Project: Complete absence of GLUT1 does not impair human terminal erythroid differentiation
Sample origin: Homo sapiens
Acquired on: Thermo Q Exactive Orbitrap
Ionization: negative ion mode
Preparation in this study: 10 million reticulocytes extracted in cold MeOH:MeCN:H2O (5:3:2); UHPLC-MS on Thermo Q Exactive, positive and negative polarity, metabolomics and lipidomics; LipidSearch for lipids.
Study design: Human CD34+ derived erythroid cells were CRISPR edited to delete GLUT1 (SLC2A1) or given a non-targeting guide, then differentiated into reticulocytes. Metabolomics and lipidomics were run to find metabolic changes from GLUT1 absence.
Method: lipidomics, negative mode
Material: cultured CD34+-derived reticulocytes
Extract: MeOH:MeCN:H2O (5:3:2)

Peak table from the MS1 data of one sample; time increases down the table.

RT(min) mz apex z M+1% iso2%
4.73 188.883 3.1e4 - - -
4.73 258.901 3.0e4 - - -
4.73 215.902 2.5e4 - - -
4.73 392.965 2.5e4 - - -
4.73 179.902 2.5e4 - - -
4.73 293.823 2.0e4 - - -
4.73 262.884 1.8e4 - - -
4.73 393.963 1.7e4 - - -
4.73 237.861 1.7e4 - - -
4.73 169.834 1.6e4 - - -
4.73 206.921 1.6e4 - - -
4.73 374.993 1.5e4 - - -
4.73 201.848 1.5e4 - - -
4.74 299.007 1.3e5 - - -
4.74 202.026 9.5e4 - - -
4.74 197.852 8.8e4 - - -
4.74 195.855 7.2e4 - - -
4.74 236.992 6.5e4 - - -
4.74 341.109 5.9e4 - - -
4.74 204.924 4.9e4 - - -
4.74 244.897 4.8e4 - - -
4.74 199.849 3.5e4 - - -
4.74 190.985 3.3e4 - - -
4.74 171.885 2.9e4 - - -
4.74 365.032 2.9e4 - - -
4.74 219.875 2.5e4 - - -
4.74 211.919 2.5e4 - - -
4.74 274.962 2.5e4 - - -
4.74 320.842 2.5e4 - - -
4.74 337.237 2.3e4 - - -
4.74 356.965 2.1e4 - - -
4.74 301.981 1.9e4 - - -
4.74 186.876 1.6e4 - - -
4.74 293.933 1.5e4 - - -
4.74 175.962 1.5e4 - - -
4.74 227.990 1.3e4 - - -
4.74 238.989 1.2e4 - - -
4.75 238.969 9.0e4 - - -
4.75 283.029 8.7e4 - - -
4.75 317.977 6.6e4 - - -
4.75 381.010 5.2e4 - - -
4.75 271.941 4.4e4 - - -
4.75 307.998 2.5e4 - - -
4.75 202.987 2.5e4 - - -
4.75 463.013 2.5e4 - - -
4.75 182.921 2.3e4 - - -
4.75 292.935 2.2e4 - - -
4.75 374.938 1.9e4 - - -
4.75 456.942 1.8e4 - - -
4.75 174.954 1.7e4 - - -
4.75 353.944 1.6e4 - - -
4.75 244.953 1.6e4 - - -
4.75 243.953 1.8e5 - - -
4.75 387.027 1.4e5 1 12 -
4.75 316.979 1.2e5 - - -
4.75 398.982 8.7e4 - - -
4.75 168.002 5.2e4 - - -
4.75 318.974 4.6e4 - - -
4.75 362.982 4.5e4 - - -
4.75 280.979 4.4e4 - - -
4.75 469.030 4.2e4 - - -
4.75 185.911 4.1e4 - - -
4.75 480.986 3.9e4 1 50 -
4.75 180.923 3.7e4 - - -
4.75 399.980 3.5e4 - - -
4.75 390.001 3.4e4 - - -
4.75 225.994 3.3e4 - - -
4.75 400.977 3.1e4 - - -
4.75 288.898 2.9e4 - - -
4.75 240.979 2.7e4 - - -
4.75 198.975 2.6e4 - - -
4.75 172.957 2.4e4 - - -
4.75 319.954 2.4e4 - - -
4.75 320.972 2.3e4 - - -
4.75 196.994 1.7e4 - - -
4.75 427.019 1.6e4 - - -
4.76 200.945 9.2e4 - - -
4.76 282.949 5.8e4 - - -
4.76 181.937 5.1e4 - - -
4.76 305.060 4.3e4 - - -
4.76 345.016 4.2e4 - - -
4.76 154.946 3.3e4 - - -
4.76 816.577 3.0e4 - - -
4.76 144.027 2.3e4 - - -
4.76 263.013 2.3e4 - - -
4.76 818.592 1.8e4 - - -
4.76 364.952 1.7e4 - - -
4.76 472.004 1.6e4 - - -
4.77 176.949 3.4e4 - - -
4.77 236.916 3.1e4 - - -
4.77 183.004 3.1e4 - - -
4.77 174.933 3.0e4 - - -
4.77 156.942 2.2e4 - - -
4.77 160.978 2.0e4 - - -
4.77 200.892 1.8e5 - - -
4.77 156.980 8.8e4 - - -
4.77 199.897 6.2e4 - - -
4.77 274.879 5.1e4 - - -
4.77 160.973 5.1e4 - - -
4.77 1138.119 2.8e4 3 120 -
